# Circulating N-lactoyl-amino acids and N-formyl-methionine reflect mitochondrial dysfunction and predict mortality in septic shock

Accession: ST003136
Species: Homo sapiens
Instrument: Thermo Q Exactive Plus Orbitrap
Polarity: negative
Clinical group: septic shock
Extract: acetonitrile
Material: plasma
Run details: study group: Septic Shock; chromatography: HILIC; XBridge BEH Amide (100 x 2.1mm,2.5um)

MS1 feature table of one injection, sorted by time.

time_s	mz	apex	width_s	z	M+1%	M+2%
151	96.970	2.0e5	8	-	-	-
151	196.053	1.6e5	10	-	-	-
151	194.015	1.4e5	15	-	-	-
151	272.169	1.3e5	21	-	-	-
151	263.059	1.2e5	26	-	-	-
151	176.984	1.1e5	7	-	-	-
151	161.969	1.1e5	13	-	-	-
151	275.023	8.5e4	10	-	-	-
152	149.028	1.5e6	5	-	-	-
152	254.623	1.1e6	7	2	32	-
152	83.025	1.0e6	34	-	-	-
152	129.056	9.9e5	14	-	-	-
152	172.958	9.2e5	6	-	-	-
152	113.024	8.4e5	19	-	-	-
152	255.631	8.0e5	7	-	-	-
152	280.130	7.5e5	19	1	14	-
152	145.087	7.2e5	34	-	-	-
152	469.226	6.6e5	10	1	32	-
152	452.278	5.0e5	20	1	21	-
152	145.051	4.4e5	8	-	-	-
152	85.066	4.1e5	20	-	-	-
152	140.010	3.8e5	11	-	-	-
152	84.009	3.1e5	40	-	-	-
152	280.029	2.6e5	19	-	-	-
152	231.160	2.6e5	8	-	-	-
152	240.034	2.5e5	19	-	-	-
152	255.160	2.4e5	33	-	-	-
152	241.108	2.3e5	17	-	-	-
152	175.985	2.2e5	7	-	-	-
152	196.098	1.7e5	6	-	-	-
152	196.994	1.6e5	6	-	-	-
152	166.039	1.5e5	6	-	-	-
152	153.019	1.4e5	11	-	-	-
152	228.124	1.4e5	9	-	-	-
152	295.166	1.4e5	24	-	-	-
152	99.007	1.4e5	18	-	-	-
152	222.023	1.4e5	8	-	-	-
152	448.163	1.3e5	8	-	-	-
152	512.269	1.3e5	10	-	-	-
152	343.112	1.1e5	7	-	-	-
152	303.087	1.1e5	6	-	-	-
152	213.070	1.0e5	6	-	-	-
152	127.076	1.0e5	9	-	-	-
152	427.180	9.0e4	5	-	-	-
152	258.044	8.6e4	6	-	-	-
152	405.119	7.2e4	18	-	-	-
154	283.191	1.4e6	12	1	18	-
154	192.067	1.4e6	11	1	12	-
154	348.102	1.4e6	8	1	18	-
154	172.098	1.2e6	8	1	11	-
154	207.060	1.1e6	9	-	-	-
154	157.087	1.0e6	8	1	11	-
154	184.000	8.5e5	10	-	-	-
154	203.129	8.1e5	7	1	10	-
154	119.017	6.9e5	8	-	-	-
154	265.108	6.6e5	9	1	15	-
154	175.098	6.5e5	8	-	-	-
154	229.145	6.4e5	7	1	13	-
154	287.612	5.9e5	8	2	35	-
154	213.086	4.6e5	7	-	-	-
154	103.015	4.3e5	6	-	-	-
154	181.051	4.1e5	8	-	-	-
154	191.075	3.9e5	8	-	-	-
154	427.197	3.7e5	31	-	-	-
154	135.045	3.7e5	12	-	-	-
154	304.113	3.3e5	8	-	-	-
154	76.970	3.2e5	6	-	-	-
154	183.103	3.2e5	48	-	-	-
154	225.077	2.9e5	12	-	-	-
154	229.081	2.8e5	8	-	-	-
154	269.140	2.7e5	10	-	-	-
154	265.145	2.6e5	11	-	-	-
154	309.207	2.6e5	10	-	-	-
154	273.171	2.6e5	9	-	-	-
154	199.098	2.6e5	15	-	-	-
154	283.166	2.5e5	11	-	-	-
154	187.098	2.4e5	8	-	-	-
154	227.129	2.3e5	10	-	-	-
154	413.182	2.2e5	31	-	-	-
154	374.071	2.1e5	10	-	-	-
154	227.038	1.9e5	7	-	-	-
154	344.060	1.9e5	18	-	-	-
154	72.993	1.8e5	14	-	-	-
154	194.028	1.7e5	21	-	-	-
154	253.108	1.7e5	13	-	-	-
154	171.066	1.7e5	8	-	-	-
154	293.176	1.6e5	8	-	-	-
154	159.066	1.5e5	12	-	-	-
154	201.077	1.4e5	18	-	-	-
154	197.082	1.4e5	13	-	-	-
154	331.140	1.4e5	20	-	-	-
154	185.046	1.4e5	13	-	-	-
154	261.612	1.3e5	5	-	-	-
154	227.093	1.2e5	11	-	-	-
154	261.044	1.2e5	26	-	-	-
154	270.171	1.2e5	13	-	-	-
154	311.223	1.1e5	8	-	-	-
154	444.275	1.1e5	6	-	-	-
154	173.957	1.0e5	5	-	-	-
154	323.114	1.0e5	10	-	-	-
154	169.051	9.6e4	8	-	-	-
154	118.051	9.6e4	6	-	-	-
154	262.621	9.3e4	6	-	-	-
154	108.022	8.3e4	10	-	-	-
154	180.066	8.3e4	6	-	-	-
154	141.056	6.9e4	6	-	-	-
155	116.929	1.4e6	9	-	-	-
155	275.104	1.4e6	14	1	15	-
155	139.007	1.2e6	7	-	-	-
155	209.046	1.0e6	8	1	11	-
155	182.028	9.7e5	11	-	-	-
155	343.140	8.3e5	25	1	17	-
155	233.057	7.9e5	9	1	16	-
155	341.124	7.1e5	20	1	19	-
155	315.072	6.5e5	12	-	-	-
155	73.030	6.5e5	28	-	-	-
155	267.075	6.2e5	6	-	-	-
155	344.157	5.4e5	11	2	46	-
155	157.051	5.0e5	13	-	-	-
155	150.002	4.5e5	9	-	-	-
155	271.166	4.1e5	12	-	-	-
155	214.108	3.6e5	11	-	-	-
155	325.129	3.6e5	9	1	28	-
155	296.617	3.1e5	8	-	-	-
155	230.013	2.5e5	12	-	-	-
155	166.051	2.5e5	11	-	-	-
155	179.035	2.5e5	13	-	-	-
155	185.013	2.4e5	10	-	-	-
155	195.066	2.3e5	7	-	-	-
155	128.035	2.3e5	31	-	-	-
155	181.087	2.1e5	8	-	-	-
155	224.056	2.0e5	9	-	-	-
155	117.929	1.8e5	12	-	-	-
155	143.071	1.7e5	9	-	-	-
155	253.615	1.7e5	5	-	-	-
155	143.035	1.7e5	13	-	-	-
155	88.004	1.6e5	9	-	-	-
155	215.092	1.6e5	14	-	-	-
155	131.035	1.5e5	15	-	-	-
155	185.082	1.4e5	12	-	-	-
155	221.083	1.3e5	8	-	-	-
155	252.099	1.2e5	15	-	-	-
155	187.061	1.2e5	6	-	-	-
155	429.177	1.1e5	16	-	-	-
155	433.281	1.0e5	10	-	-	-
155	114.002	9.9e4	12	-	-	-
155	123.045	9.7e4	7	-	-	-
155	502.140	9.5e4	6	-	-	-
155	323.125	9.3e4	7	-	-	-
155	241.145	9.2e4	7	-	-	-
155	164.002	8.6e4	12	-	-	-
155	417.213	8.6e4	32	-	-	-
155	429.213	8.5e4	21	-	-	-
155	446.291	7.9e4	6	-	-	-
155	293.151	7.5e4	10	-	-	-
156	116.050	1.1e6	5	-	-	-
156	201.113	7.3e5	11	-	-	-
156	341.081	6.4e5	6	-	-	-
156	471.243	5.2e5	9	1	23	-
156	189.113	4.3e5	12	-	-	-
156	482.193	4.2e5	6	-	-	-
156	336.159	3.9e5	11	2	43	-
156	295.112	2.8e5	8	2	29	-
156	415.198	2.5e5	15	-	-	-
156	216.124	2.5e5	11	-	-	-
156	383.128	2.5e5	6	-	-	-
156	562.139	2.3e5	14	1	31	-
156	157.992	2.2e5	13	-	-	-
156	112.004	2.0e5	11	-	-	-
156	440.146	2.0e5	9	-	-	-
156	289.617	1.8e5	9	-	-	-
156	510.253	1.8e5	9	-	-	-
156	198.071	1.6e5	13	-	-	-
156	423.141	1.5e5	8	-	-	-
156	167.046	1.5e5	15	-	-	-
156	347.082	1.3e5	9	-	-	-
156	374.081	1.3e5	9	-	-	-
156	169.087	1.2e5	18	-	-	-
156	266.013	1.1e5	8	-	-	-
156	197.046	1.1e5	6	-	-	-
156	114.936	1.1e5	16	-	-	-
156	102.020	8.2e4	13	-	-	-
157	317.124	1.2e6	14	1	19	-
157	699.247	1.0e6	8	1	38	34
157	327.096	8.1e5	8	1	19	-
157	244.964	7.6e5	7	-	-	-
157	263.078	6.8e5	11	2	30	-
157	521.204	5.7e5	9	1	32	-
157	245.225	5.0e5	3	-	-	-
157	295.028	4.6e5	16	-	-	-
157	444.135	4.5e5	8	-	-	-
157	191.002	4.3e5	14	-	-	-
157	450.167	2.5e5	8	-	-	-
157	74.025	2.4e5	31	-	-	-
157	594.203	2.3e5	7	-	-	-
157	308.114	2.1e5	7	-	-	-
157	707.319	2.1e5	9	-	-	-
157	565.241	2.0e5	6	-	-	-
157	416.183	1.6e5	8	-	-	-
157	411.670	1.4e5	7	-	-	-
157	452.183	1.4e5	8	-	-	-
157	343.070	1.3e5	9	-	-	-
157	257.013	1.3e5	16	-	-	-
157	264.092	1.2e5	20	-	-	-
157	359.114	1.1e5	10	-	-	-
157	297.171	8.5e4	15	-	-	-
157	86.998	7.6e4	6	-	-	-
157	164.072	7.6e4	11	-	-	-
158	514.284	1.2e6	16	1	35	-
158	511.219	4.0e5	19	1	38	-
158	203.112	3.9e5	11	-	-	-
158	551.261	3.7e5	15	1	27	-
158	657.331	3.5e5	13	1	36	-
158	530.153	2.5e5	19	-	-	-
158	385.151	2.2e5	28	-	-	-
158	208.007	2.1e5	17	-	-	-
158	161.082	2.1e5	15	-	-	-
158	288.055	1.8e5	12	-	-	-
158	411.085	1.3e5	27	-	-	-
158	762.256	1.2e5	10	-	-	-
158	167.108	1.1e5	17	-	-	-
158	467.209	1.1e5	5	-	-	-
158	118.041	1.0e5	46	-	-	-
158	241.085	1.0e5	7	-	-	-
158	757.210	9.2e4	12	-	-	-
158	223.098	8.9e4	11	-	-	-
158	259.969	8.2e4	22	-	-	-
158	545.146	8.1e4	16	-	-	-
160	116.050	1.4e6	8	-	-	-
160	734.225	1.2e6	13	1	33	10
160	201.103	1.2e6	23	-	-	-
160	139.007	1.1e6	6	-	-	-
160	694.407	5.5e5	24	1	59	-
160	162.023	5.2e5	10	-	-	-
160	507.223	3.0e5	27	-	-	-
160	443.169	2.8e5	10	-	-	-
160	563.224	2.5e5	7	-	-	-
160	142.066	2.4e5	15	-	-	-
160	117.051	1.8e5	3	-	-	-
160	173.082	1.7e5	15	-	-	-
160	395.128	1.6e5	7	-	-	-
160	122.800	1.3e5	17	-	-	-
160	173.045	1.3e5	15	-	-	-
160	428.201	1.2e5	16	-	-	-
160	172.040	1.1e5	30	-	-	-
160	99.045	1.1e5	33	-	-	-
160	316.075	1.0e5	14	-	-	-
160	186.056	9.1e4	10	-	-	-
160	454.163	8.5e4	13	-	-	-
160	314.115	7.1e4	9	-	-	-
161	244.023	6.7e5	21	-	-	-
161	180.034	5.2e5	17	-	-	-
161	440.169	3.9e5	9	1	27	-
161	137.036	3.5e5	12	-	-	-
161	219.124	3.4e5	14	-	-	-
161	194.068	2.9e5	13	-	-	-
161	114.020	2.3e5	22	-	-	-
161	291.091	2.0e5	18	-	-	-
161	289.998	1.7e5	12	-	-	-
161	497.276	1.5e5	20	-	-	-
161	293.107	1.3e5	19	-	-	-
161	737.295	1.1e5	14	-	-	-
161	589.241	1.0e5	6	-	-	-
161	532.594	1.0e5	19	-	-	-
161	155.108	9.0e4	21	-	-	-
161	199.007	8.0e4	28	-	-	-
162	87.006	4.9e5	8	-	-	-
162	377.197	2.7e5	24	-	-	-
162	621.232	9.6e4	10	-	-	-
162	84.176	9.1e4	14	-	-	-
162	236.970	8.9e4	20	-	-	-
162	623.297	7.2e4	6	-	-	-
163	514.179	1.1e6	27	1	24	-
163	323.019	6.4e5	15	1	10	-
163	352.104	6.2e5	23	-	-	-
163	491.224	5.1e5	17	-	-	-
163	529.149	5.1e5	26	-	-	-
163	99.009	4.5e5	6	-	-	-
163	117.051	4.0e5	6	-	-	-
163	499.291	1.8e5	27	-	-	-
163	117.098	1.5e5	22	-	-	-
163	185.068	1.3e5	12	-	-	-
163	356.095	1.2e5	20	-	-	-
163	599.259	1.1e5	16	-	-	-
163	105.019	1.1e5	7	-	-	-
163	259.987	1.1e5	10	-	-	-
163	367.153	9.5e4	10	-	-	-
163	797.232	8.4e4	16	-	-	-
164	333.109	9.3e5	20	1	23	-
164	308.089	6.8e5	20	1	12	-
164	267.090	3.8e5	21	-	-	-
164	370.087	2.2e5	22	-	-	-
164	358.101	2.1e5	14	-	-	-
164	289.002	1.9e5	15	-	-	-
164	325.050	1.8e5	15	-	-	-
164	199.088	1.7e5	29	-	-	-
164	116.035	1.7e5	29	-	-	-
164	756.206	1.6e5	23	-	-	-
164	455.163	1.3e5	12	-	-	-
164	636.163	1.1e5	8	-	-	-
164	123.902	1.0e5	14	-	-	-
164	716.389	9.0e4	23	-	-	-
164	377.218	7.4e4	15	-	-	-
165	140.047	4.5e5	9	-	-	-
165	122.037	2.1e5	20	-	-	-
165	227.087	1.7e5	14	-	-	-
165	126.067	1.3e5	10	-	-	-
165	205.035	1.0e5	12	-	-	-
166	407.146	9.6e5	12	1	20	-
166	99.009	5.2e5	6	-	-	-
166	197.022	4.3e5	9	-	-	-
166	166.027	3.5e5	16	-	-	-
166	144.111	1.1e5	20	-	-	-
166	711.350	1.1e5	15	-	-	-
166	343.024	1.0e5	17	-	-	-
166	270.147	8.5e4	12	-	-	-
166	243.014	8.0e4	9	-	-	-
166	197.072	7.6e4	14	-	-	-
166	781.421	6.9e4	12	-	-	-
168	515.251	1.1e6	20	1	34	-
168	355.091	6.5e5	20	-	-	-
168	503.179	2.2e5	9	-	-	-
168	222.040	1.5e5	13	-	-	-
168	233.104	1.4e5	7	-	-	-
168	246.153	1.3e5	17	-	-	-
168	213.149	1.1e5	10	-	-	-
168	199.019	1.1e5	9	-	-	-
168	371.065	1.1e5	16	-	-	-
168	349.242	9.3e4	9	-	-	-
168	167.066	8.4e4	26	-	-	-
168	373.150	6.9e4	14	-	-	-
169	363.076	4.3e5	16	1	19	-
169	197.007	3.3e5	16	-	-	-
169	169.012	2.5e5	19	-	-	-
169	165.092	2.4e5	19	-	-	-
169	122.976	1.5e5	36	-	-	-
169	257.078	1.2e5	5	-	-	-
169	208.029	1.1e5	19	-	-	-
169	207.051	1.0e5	8	-	-	-
170	143.108	9.4e5	19	-	-	-
170	249.061	9.1e5	8	1	11	-
170	442.148	7.5e5	12	1	26	-
170	363.156	5.0e5	13	1	17	-
170	117.052	4.4e5	15	-	-	-
170	279.108	3.6e5	8	-	-	-
170	117.061	1.9e5	20	-	-	-
170	275.082	1.9e5	21	-	-	-
170	424.888	1.8e5	27	-	-	-
170	252.071	1.8e5	8	-	-	-
170	204.051	1.4e5	16	-	-	-
170	153.042	1.3e5	8	-	-	-
170	353.107	1.2e5	19	-	-	-
170	129.092	1.0e5	10	-	-	-
170	210.088	1.0e5	9	-	-	-
170	277.083	8.7e4	10	-	-	-
170	251.078	7.6e4	6	-	-	-
170	235.119	7.6e4	5	-	-	-
170	135.971	7.2e4	9	-	-	-
171	345.018	1.4e6	24	1	21	-
171	116.050	8.0e5	7	-	-	-
171	258.992	5.3e5	13	-	-	-
171	426.885	3.9e5	20	-	-	-
171	196.047	3.6e5	10	-	-	-
171	465.249	3.5e5	28	1	33	-
171	117.013	1.9e5	9	-	-	-
171	282.048	1.2e5	22	-	-	-
171	199.059	1.1e5	13	-	-	-
171	291.018	1.1e5	14	-	-	-
171	533.210	9.0e4	15	-	-	-
171	163.061	8.1e4	6	-	-	-
171	535.321	7.2e4	12	-	-	-
171	527.213	6.4e4	7	-	-	-
172	244.967	4.5e5	10	-	-	-
172	209.068	3.7e5	17	-	-	-
172	781.257	2.5e5	24	1	51	-
172	428.883	2.4e5	19	-	-	-
172	336.119	2.2e5	21	-	-	-
172	178.041	2.0e5	12	-	-	-
172	125.024	1.7e5	26	-	-	-
172	117.014	1.6e5	14	-	-	-
172	117.099	1.6e5	7	-	-	-
172	200.017	1.3e5	16	-	-	-
172	759.276	1.2e5	21	-	-	-
172	227.054	1.1e5	16	-	-	-
172	290.071	1.0e5	12	-	-	-
172	194.906	8.9e4	19	-	-	-
172	196.033	8.2e4	16	-	-	-
172	123.045	6.1e4	13	-	-	-
173	341.081	6.0e5	10	-	-	-
173	86.982	2.0e5	14	-	-	-
173	245.217	1.6e5	9	-	-	-
173	245.147	1.4e5	14	-	-	-
173	340.104	1.1e5	10	-	-	-
173	92.024	1.1e5	43	-	-	-
173	117.063	9.1e4	15	-	-	-
173	216.067	7.7e4	16	-	-	-
175	99.009	6.1e5	8	-	-	-
175	71.050	2.6e5	21	-	-	-
175	441.130	1.3e5	17	-	-	-
175	413.136	1.1e5	16	-	-	-
